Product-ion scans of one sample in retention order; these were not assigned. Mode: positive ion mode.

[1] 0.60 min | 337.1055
|m/e|norm. int.|
|-----|-----|
|101.9494|128|
|105.0359|37|
|119.9504|63|
|134.9492|62|
|151.9088|108|
|157.0082|73|
|158.9357|112|
|158.9883|66|
|165.0040|66|
|167.0511|40|
|173.0654|49|
|174.9892|56|
|184.9837|58|
|198.9219|88|
|198.9948|76|
|200.0624|72|
|207.0462|81|
|224.9327|60|
|228.9070|49|
|235.0173|46|
|249.0283|69|
|254.0541|77|
|269.0246|97|
|275.9725|71|
|277.9046|59|
|284.9973|61|
|292.9000|88|
|337.1016|999|

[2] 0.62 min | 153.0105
|m/e|norm. int.|
|-----|-----|
|70.0678|72|
|78.9945|163|
|79.0702|62|
|81.0041|103|
|88.9533|60|
|94.0402|66|
|97.0076|999|
|104.9596|72|
|104.9965|119|
|105.0453|70|
|108.9901|61|
|109.0103|117|
|110.0176|147|
|115.0199|52|
|117.0139|85|
|118.0164|95|
|118.1393|38|
|120.9891|64|
|123.0180|100|
|123.9415|56|
|123.9780|149|
|124.0034|82|
|126.9678|68|
|126.9993|45|
|136.9832|49|
|140.9843|86|
|141.0171|225|
|141.9864|87|

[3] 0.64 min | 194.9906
|m/e|norm. int.|
|-----|-----|
|72.9868|139|
|78.9945|219|
|88.9920|95|
|94.0708|60|
|96.9823|57|
|97.0096|519|
|104.9944|57|
|105.0363|91|
|106.9929|345|
|107.0115|322|
|118.9206|114|
|120.9682|65|
|123.0057|702|
|123.9745|67|
|125.0005|91|
|129.0372|77|
|139.0020|359|
|141.0162|749|
|141.9888|260|
|150.9589|59|
|151.0019|628|
|151.9681|57|
|156.9858|210|
|157.0106|687|
|166.9969|999|
|168.9647|72|
|185.0049|434|
|194.9936|267|

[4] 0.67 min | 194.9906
|m/e|norm. int.|
|-----|-----|
|72.9387|46|
|78.9943|52|
|80.0221|40|
|82.9332|45|
|88.9968|87|
|90.9789|39|
|95.0096|75|
|97.0078|850|
|104.9932|73|
|106.9909|418|
|107.9845|51|
|116.9854|37|
|120.9563|41|
|123.0049|563|
|125.0038|540|
|125.9926|61|
|128.9633|51|
|139.0011|370|
|141.0191|466|
|141.9881|128|
|145.0192|45|
|151.0070|73|
|156.9731|61|
|157.0119|615|
|159.0180|38|
|166.9948|999|
|169.9774|70|
|185.0070|603|

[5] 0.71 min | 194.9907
|m/e|norm. int.|
|-----|-----|
|78.9972|300|
|91.9673|63|
|92.0634|70|
|97.0071|903|
|98.9449|74|
|104.9562|48|
|106.9931|346|
|107.0086|270|
|121.0051|48|
|123.0068|439|
|125.0028|271|
|131.9778|59|
|134.9563|52|
|134.9843|135|
|137.0144|64|
|139.0003|159|
|141.0159|759|
|141.9860|136|
|148.9435|77|
|150.9751|53|
|151.0020|468|
|153.9480|65|
|157.0107|542|
|159.0339|50|
|166.9963|999|
|180.0230|57|
|185.0077|615|
|194.9888|245|

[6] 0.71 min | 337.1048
|m/e|norm. int.|
|-----|-----|
|120.9837|134|
|125.0950|112|
|134.9550|82|
|136.9509|61|
|152.9687|111|
|154.9587|56|
|156.0217|65|
|161.0023|57|
|177.9718|43|
|180.9815|59|
|198.8463|91|
|198.9595|44|
|200.9718|85|
|219.0060|58|
|247.9658|98|
|254.9583|59|
|256.9590|43|
|257.9626|94|
|260.0486|45|
|264.9649|63|
|278.9995|103|
|293.0697|65|
|295.1471|83|
|337.1086|999|

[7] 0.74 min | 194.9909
|m/e|norm. int.|
|-----|-----|
|78.9969|268|
|91.9865|82|
|95.0095|68|
|97.0069|665|
|106.9911|164|
|107.0108|167|
|107.0594|68|
|107.9807|63|
|109.0104|91|
|123.0104|131|
|123.9789|100|
|125.0012|71|
|125.0258|76|
|138.9985|198|
|141.0154|452|
|141.9840|129|
|142.0434|62|
|150.9753|135|
|151.0060|69|
|152.9700|86|
|157.0114|999|
|165.0707|65|
|166.9935|610|
|168.0032|68|
|174.9839|94|
|184.9615|70|
|185.0088|462|
|194.9892|305|

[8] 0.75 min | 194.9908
|m/e|norm. int.|
|-----|-----|
|72.0790|100|
|78.9951|330|
|79.0205|112|
|88.9533|66|
|88.9918|266|
|97.0085|872|
|106.9913|117|
|107.0108|147|
|113.9411|68|
|116.9701|126|
|122.9642|100|
|123.0057|342|
|125.0032|135|
|125.9928|68|
|138.9994|443|
|141.0169|942|
|148.9859|65|
|150.9656|145|
|150.9993|207|
|156.9880|196|
|157.0114|999|
|159.0083|110|
|166.9680|150|
|166.9955|821|
|167.0226|65|
|179.9712|66|
|185.0078|841|
|194.9895|275|

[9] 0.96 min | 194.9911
|m/e|norm. int.|
|-----|-----|
|78.9932|301|
|81.0701|287|
|91.8986|131|
|97.0067|469|
|106.0114|104|
|106.9912|432|
|107.0105|290|
|108.9890|99|
|116.9695|88|
|118.8779|77|
|121.0314|90|
|122.9791|83|
|123.0074|563|
|125.0022|214|
|129.9598|97|
|139.0015|165|
|141.0145|608|
|141.9886|204|
|150.9765|222|
|151.0011|579|
|156.9855|101|
|157.0126|999|
|166.9709|228|
|166.9954|954|
|185.0079|736|
|189.9158|72|
|190.9487|122|
|194.9911|140|

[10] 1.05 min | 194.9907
|m/e|norm. int.|
|-----|-----|
|71.9298|58|
|73.0604|64|
|78.9960|252|
|88.9953|92|
|97.0082|999|
|100.0773|47|
|105.0020|55|
|106.9902|53|
|107.0109|272|
|108.9557|46|
|109.9568|55|
|123.0050|582|
|125.0040|70|
|125.9990|51|
|136.9853|47|
|139.0000|496|
|141.0168|880|
|141.9866|308|
|143.0120|76|
|150.9780|225|
|151.0024|256|
|157.0132|603|
|158.9669|82|
|166.9952|498|
|182.9874|50|
|185.0056|574|
|186.9810|51|
|194.9877|241|

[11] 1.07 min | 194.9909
|m/e|norm. int.|
|-----|-----|
|72.9857|82|
|78.9918|158|
|79.0213|87|
|90.9792|60|
|97.0074|710|
|107.0138|112|
|116.9761|109|
|123.0058|426|
|125.0022|172|
|139.0009|206|
|141.0156|440|
|141.9686|73|
|141.9864|188|
|142.0186|52|
|151.0029|195|
|152.0022|56|
|153.1307|62|
|154.9058|50|
|154.9354|57|
|156.9910|147|
|157.0108|999|
|166.9958|475|
|167.1223|62|
|167.9570|54|
|168.9886|93|
|179.9702|53|
|185.0067|607|
|194.9890|244|

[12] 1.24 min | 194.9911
|m/e|norm. int.|
|-----|-----|
|78.9798|53|
|78.9967|286|
|90.9973|94|
|97.0072|999|
|99.0449|89|
|104.9420|66|
|104.9662|63|
|106.9925|255|
|107.0089|360|
|111.1198|82|
|122.9801|65|
|123.0054|446|
|125.0037|58|
|125.9902|73|
|136.0500|104|
|138.9660|62|
|139.0004|180|
|140.0044|154|
|141.0175|709|
|141.9857|96|
|148.9461|57|
|150.9742|161|
|157.0105|899|
|159.0247|140|
|166.9963|516|
|167.9962|57|
|168.9917|61|
|185.0085|636|

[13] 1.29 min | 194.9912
|m/e|norm. int.|
|-----|-----|
|72.9852|59|
|78.9850|157|
|78.9960|180|
|93.9842|63|
|97.0069|740|
|103.9574|82|
|106.9924|225|
|107.0116|233|
|116.9773|78|
|123.0032|459|
|123.9774|139|
|125.0026|183|
|138.9990|91|
|141.0161|616|
|141.9922|193|
|150.9983|524|
|151.0871|68|
|156.9852|97|
|157.0114|999|
|166.9713|172|
|166.9966|568|
|170.9534|75|
|173.0179|50|
|174.9914|55|
|176.9838|77|
|183.0241|46|
|185.0072|733|
|191.0012|46|

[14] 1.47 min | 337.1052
|m/e|norm. int.|
|-----|-----|
|91.0515|174|
|105.0348|66|
|135.1060|69|
|138.9861|86|
|148.9886|53|
|150.9854|88|
|154.9625|77|
|156.9921|90|
|162.9686|80|
|170.9979|66|
|180.9420|73|
|182.9931|166|
|196.9546|78|
|214.0789|67|
|215.0251|71|
|217.0742|108|
|218.9841|77|
|224.8792|63|
|226.9379|132|
|239.0369|102|
|255.9335|69|
|277.9788|92|
|296.8743|137|
|296.9241|66|
|298.8856|113|
|314.0192|81|
|323.2711|103|
|337.1084|999|

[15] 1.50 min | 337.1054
|m/e|norm. int.|
|-----|-----|
|95.0504|35|
|134.9545|125|
|134.9798|54|
|135.9634|30|
|152.9297|77|
|159.0108|67|
|164.9848|58|
|174.9832|61|
|176.9777|37|
|180.9116|78|
|183.9909|68|
|184.9802|98|
|185.0318|88|
|198.9572|49|
|205.0138|62|
|217.0050|54|
|224.9839|70|
|228.9650|56|
|259.0872|43|
|272.7840|54|
|276.9522|102|
|283.9371|57|
|290.9598|36|
|312.9248|56|
|319.0008|74|
|337.1020|999|

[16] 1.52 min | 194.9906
|m/e|norm. int.|
|-----|-----|
|78.9958|187|
|97.0081|674|
|107.0088|279|
|107.0546|82|
|120.9859|80|
|123.0069|447|
|125.0031|516|
|126.0288|116|
|132.9981|101|
|136.0529|218|
|138.9997|132|
|140.9730|97|
|141.0153|692|
|141.9880|387|
|143.0222|73|
|145.0276|87|
|148.9839|172|
|150.9816|147|
|151.0046|353|
|156.9813|190|
|157.0114|939|
|166.9968|999|
|171.9627|85|
|175.0016|87|
|184.9593|111|
|185.0073|819|
|186.0058|79|
|194.9921|395|

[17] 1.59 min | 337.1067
|m/e|norm. int.|
|-----|-----|
|109.0876|76|
|134.1006|59|
|134.9537|53|
|140.9981|61|
|152.9665|137|
|157.0172|58|
|165.8888|71|
|198.9185|101|
|201.9729|64|
|210.8661|67|
|233.0337|77|
|234.9575|38|
|250.2924|82|
|259.9710|120|
|308.9843|36|
|313.9158|58|
|337.1049|999|

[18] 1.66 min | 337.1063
|m/e|norm. int.|
|-----|-----|
|152.9661|205|
|155.0218|55|
|157.0115|61|
|196.9554|84|
|198.9085|38|
|202.0964|60|
|213.9972|59|
|215.9753|75|
|217.0556|62|
|240.9452|87|
|249.0970|107|
|258.9277|69|
|267.2891|88|
|276.9765|60|
|280.9048|73|
|283.9335|121|
|284.1840|56|
|337.1070|999|

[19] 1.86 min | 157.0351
|m/e|norm. int.|
|-----|-----|
|72.9868|11|
|76.9882|11|
|78.9974|67|
|79.0208|999|
|80.0218|43|
|85.9637|14|
|86.0031|48|
|86.9953|28|
|88.9908|11|
|93.1012|11|
|95.0097|200|
|95.1215|13|
|95.9986|37|
|96.0179|15|
|97.0083|89|
|104.0163|62|
|110.9543|11|
|113.0188|14|
|116.0043|22|
|117.9975|11|
|122.9836|13|
|125.0031|23|
|139.0059|13|

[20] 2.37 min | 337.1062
|m/e|norm. int.|
|-----|-----|
|106.0361|81|
|121.0065|35|
|133.0643|50|
|135.0720|66|
|137.9698|125|
|145.0195|55|
|145.0616|60|
|159.0040|52|
|176.9988|88|
|178.0784|52|
|180.8992|60|
|198.9177|28|
|198.9440|55|
|217.9823|71|
|221.0684|38|
|224.9744|48|
|237.1362|61|
|241.0804|69|
|258.9126|74|
|258.9688|44|
|259.1439|58|
|260.0011|37|
|262.0259|60|
|306.9218|31|
|327.0133|53|
|337.1075|999|

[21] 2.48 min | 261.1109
|m/e|norm. int.|
|-----|-----|
|95.0067|209|
|95.0869|115|
|96.9956|114|
|98.9748|95|
|100.9346|69|
|118.1502|184|
|120.9909|74|
|131.0006|65|
|147.0215|64|
|150.9560|99|
|159.9510|59|
|167.0239|61|
|172.0410|96|
|174.9802|157|
|177.9721|61|
|180.0846|110|
|191.0249|56|
|194.9689|76|
|201.0023|87|
|202.9813|115|
|215.9821|102|
|222.9639|63|
|237.9848|65|
|238.9329|64|
|241.0405|71|
|244.9822|68|
|256.8900|57|
|261.1114|999|

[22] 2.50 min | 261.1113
|m/e|norm. int.|
|-----|-----|
|102.9729|88|
|103.0037|107|
|108.9614|121|
|115.0075|60|
|117.0701|94|
|141.9839|65|
|146.9957|57|
|148.9747|104|
|153.0451|72|
|154.9381|70|
|156.9647|102|
|159.0119|108|
|159.0340|86|
|163.0285|97|
|166.9807|149|
|170.9388|77|
|179.0050|64|
|179.0375|157|
|183.0965|80|
|184.8915|54|
|184.9584|98|
|201.0377|104|
|216.9864|90|
|243.0796|88|
|247.0858|85|
|255.0883|56|
|256.0489|78|
|261.1100|999|

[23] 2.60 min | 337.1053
|m/e|norm. int.|
|-----|-----|
|101.9504|100|
|102.0892|95|
|107.0838|104|
|119.9580|66|
|120.0766|47|
|126.9631|42|
|133.9591|88|
|140.9826|37|
|141.0172|49|
|155.1450|55|
|197.0173|61|
|197.9687|55|
|198.8851|125|
|198.9187|47|
|199.9697|80|
|217.9425|61|
|253.9251|73|
|258.9242|50|
|275.9688|92|
|282.9525|56|
|285.1509|42|
|288.6817|36|
|289.0327|37|
|296.1537|30|
|305.1012|68|
|326.9707|71|
|337.1082|999|

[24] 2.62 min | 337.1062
|m/e|norm. int.|
|-----|-----|
|79.0490|72|
|101.9505|114|
|125.0943|66|
|132.9971|69|
|138.0074|74|
|138.9533|117|
|146.1040|54|
|150.0186|102|
|152.9541|61|
|154.0004|101|
|154.9110|57|
|168.9925|47|
|173.0039|60|
|180.0656|68|
|182.9794|58|
|196.9284|71|
|198.9182|50|
|199.0287|64|
|207.0578|65|
|215.9848|62|
|222.9282|62|
|251.0485|50|
|257.0217|102|
|272.0157|69|
|301.9807|80|
|311.0316|66|
|313.9236|53|
|337.1053|999|

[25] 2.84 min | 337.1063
|m/e|norm. int.|
|-----|-----|
|76.9248|82|
|101.9513|70|
|119.0010|76|
|119.9540|227|
|129.0534|72|
|137.9530|92|
|141.9425|62|
|155.9864|136|
|176.9738|76|
|177.0350|105|
|188.0614|68|
|191.0264|75|
|197.9816|245|
|199.9740|101|
|215.9865|132|
|226.9672|77|
|229.0786|71|
|233.0946|108|
|234.0554|67|
|235.0080|72|
|237.0303|74|
|238.9325|67|
|276.9887|56|
|295.0917|61|
|319.1258|90|
|320.8678|116|
|321.1042|87|
|337.1055|999|

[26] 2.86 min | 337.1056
|m/e|norm. int.|
|-----|-----|
|84.0478|61|
|99.0359|94|
|101.9496|82|
|115.0520|67|
|118.9821|83|
|119.0015|82|
|138.0374|82|
|155.9892|75|
|158.9257|63|
|170.0752|79|
|173.0791|91|
|177.0414|91|
|178.9627|116|
|190.9558|73|
|195.0341|56|
|196.9533|70|
|199.0459|67|
|211.9399|160|
|216.9269|65|
|216.9780|116|
|234.0088|83|
|254.1061|54|
|260.9881|67|
|275.0905|62|
|277.0176|205|
|279.1086|68|
|335.1696|62|
|337.1071|999|

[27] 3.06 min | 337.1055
|m/e|norm. int.|
|-----|-----|
|96.9948|34|
|101.9527|64|
|128.8944|60|
|138.0115|47|
|154.9449|61|
|154.9868|58|
|159.1162|43|
|179.9641|93|
|186.0296|86|
|193.0442|51|
|194.9469|49|
|197.9774|153|
|206.9271|74|
|215.9899|48|
|217.0811|74|
|217.9794|43|
|219.0936|54|
|228.9124|77|
|237.0995|34|
|246.1611|65|
|256.0768|65|
|258.9881|43|
|279.0552|59|
|287.0034|64|
|291.1328|52|
|318.9201|64|
|333.9926|42|
|337.1074|999|

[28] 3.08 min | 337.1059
|m/e|norm. int.|
|-----|-----|
|95.0860|77|
|101.9496|104|
|102.0084|80|
|134.0963|52|
|146.0071|58|
|151.0010|61|
|157.0293|57|
|173.9920|47|
|177.0484|36|
|179.0100|60|
|183.9896|55|
|184.8792|121|
|189.1623|61|
|199.9065|52|
|199.9816|71|
|214.9234|48|
|217.9867|61|
|231.0337|63|
|231.9568|68|
|239.9140|71|
|259.9281|52|
|259.9735|46|
|268.8736|71|
|276.9691|62|
|277.0561|56|
|289.0115|65|
|291.0068|67|
|337.1023|999|

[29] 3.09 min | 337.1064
|m/e|norm. int.|
|-----|-----|
|101.9503|98|
|119.0017|28|
|119.9610|96|
|135.0056|46|
|137.9190|44|
|137.9687|39|
|186.9202|42|
|189.0446|57|
|190.0260|83|
|194.0247|29|
|197.9723|44|
|199.9236|28|
|199.9730|81|
|203.1064|57|
|215.9974|32|
|216.9114|25|
|241.0074|91|
|247.0848|37|
|254.9579|83|
|259.9815|126|
|280.9182|62|
|302.9928|35|
|309.0395|53|
|311.9408|71|
|326.9028|42|
|335.1552|70|
|337.1060|999|

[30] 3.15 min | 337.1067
|m/e|norm. int.|
|-----|-----|
|79.0170|68|
|101.9475|187|
|131.0848|36|
|133.0668|58|
|137.9684|28|
|149.0622|75|
|152.9974|62|
|165.0279|47|
|168.9974|55|
|169.0550|24|
|194.9523|26|
|213.9722|30|
|221.0892|36|
|230.9510|38|
|245.9961|50|
|276.0906|29|
|279.0646|45|
|337.1053|999|

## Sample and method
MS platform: Maxis II HD Bruker q-TOF
Study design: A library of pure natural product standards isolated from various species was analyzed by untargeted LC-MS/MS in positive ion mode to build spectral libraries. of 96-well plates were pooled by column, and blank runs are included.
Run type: blank
Study: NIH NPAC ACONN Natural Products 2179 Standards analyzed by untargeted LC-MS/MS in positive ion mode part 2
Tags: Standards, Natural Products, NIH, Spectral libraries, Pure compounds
